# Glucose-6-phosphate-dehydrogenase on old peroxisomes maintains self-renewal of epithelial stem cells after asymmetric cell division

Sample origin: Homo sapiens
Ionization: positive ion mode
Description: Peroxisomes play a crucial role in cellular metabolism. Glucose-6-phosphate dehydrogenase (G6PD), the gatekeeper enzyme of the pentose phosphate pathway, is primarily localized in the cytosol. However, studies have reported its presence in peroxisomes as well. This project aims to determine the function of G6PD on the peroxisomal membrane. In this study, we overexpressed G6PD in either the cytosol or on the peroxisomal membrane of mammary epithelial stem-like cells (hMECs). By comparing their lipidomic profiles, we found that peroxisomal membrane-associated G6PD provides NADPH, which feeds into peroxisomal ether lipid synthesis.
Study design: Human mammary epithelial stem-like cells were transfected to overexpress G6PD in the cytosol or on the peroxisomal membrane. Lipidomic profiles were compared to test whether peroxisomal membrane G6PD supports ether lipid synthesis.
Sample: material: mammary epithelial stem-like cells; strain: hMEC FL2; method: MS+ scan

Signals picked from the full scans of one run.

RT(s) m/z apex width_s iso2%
22 400.200 1.3e3 20 -
39 437.200 1.2e4 16 -
57 423.100 1.9e3 16 -
75 427.100 1.9e3 14 -
81 458.200 2.8e3 12 -
94 416.200 1.4e3 18 -
100 452.200 6.6e3 12 -
116 404.200 1.0e3 14 -
122 406.100 2.3e3 16 -
124 616.000 3.2e3 24 -
138 410.200 2.9e3 18 -
138 400.200 1.4e3 14 -
169 550.400 3.4e3 8 -
175 529.400 5.1e5 20 -
175 553.400 2.0e3 16 -
185 487.400 1.3e5 10 -
185 532.400 5.0e3 31 -
199 531.400 1.4e4 12 -
224 551.400 4.2e3 28 -
230 509.200 2.0e3 14 -
232 530.400 1.9e4 22 -
256 422.200 1.9e3 10 -
268 430.200 2.4e3 12 -
287 413.200 1.6e3 14 -
291 403.100 1.9e3 12 -
297 403.200 3.3e3 24 -
299 402.200 6.8e3 24 -
299 753.700 4.1e3 8 -
303 555.200 5.7e3 10 -
321 413.200 1.8e3 12 -
327 408.200 2.2e4 10 -
327 487.400 2.0e3 20 -
334 430.200 1.6e3 8 -
334 404.200 1.3e3 16 -
378 427.200 1.4e3 12 -
384 629.200 5.7e3 14 -
391 413.200 2.7e4 16 -
393 429.200 6.1e3 8 -
403 427.100 1.6e3 12 -
407 404.200 1.2e3 12 -
411 402.100 1.3e3 16 -
458 702.200 6.5e3 10 -
458 548.400 4.0e3 37 -
488 554.200 2.0e3 16 -
494 400.200 1.1e3 14 -
498 450.200 2.0e3 16 -
502 553.400 5.6e3 37 -
504 548.400 4.0e3 22 -
547 426.200 1.8e3 20 -
553 548.400 1.5e3 14 -
557 484.400 3.4e3 18 -
582 678.400 6.3e3 8 -
584 704.400 3.5e4 16 -
586 553.400 2.3e3 12 -
777 680.400 1.7e5 8 -
799 702.400 1.4e5 12 -
917 836.700 9.2e3 18 -
919 813.700 1.6e5 22 -
930 758.200 1.3e4 8 -
950 816.700 1.0e4 14 -
966 815.700 8.4e3 12 -
1001 647.400 4.5e4 16 -
1021 813.700 1.0e4 14 -
1027 841.700 1.3e4 10 -
1033 817.700 8.5e3 20 -
1048 870.700 3.9e3 8 -
1060 430.400 2.7e3 10 -
1070 680.400 2.4e3 20 -
1082 430.400 3.0e3 31 -
1098 680.400 2.9e3 30 -
1131 815.700 2.8e3 28 -
1137 430.400 2.3e3 12 -
1176 899.700 1.9e3 31 -
1186 430.400 2.7e3 12 -
1186 450.200 1.6e3 12 -
1194 680.400 3.0e3 16 -
1212 413.200 1.9e3 14 -
1216 680.400 4.2e3 10 -
1222 897.700 2.5e3 12 -
1233 880.700 4.5e4 8 -
1235 922.700 1.6e4 10 -
1243 818.700 1.0e4 16 -
1245 680.400 4.0e3 24 -
1249 926.700 3.0e3 18 -
1253 870.700 7.7e3 14 -
1255 844.700 5.2e3 16 -
1269 846.700 6.4e4 10 -
1269 821.700 5.2e4 14 -
1277 872.700 1.5e4 12 -
1279 898.700 1.3e4 8 -
1283 834.700 5.0e4 16 -
1286 830.800 9.9e5 12 -
1286 871.800 6.1e4 14 -
1288 829.700 2.2e6 8 -
1288 848.700 2.8e5 12 -
1288 828.700 1.5e5 8 -
1288 822.700 1.1e5 8 -
1290 875.700 7.5e4 12 -
1298 836.700 2.0e4 16 -
1304 824.700 6.8e4 8 -
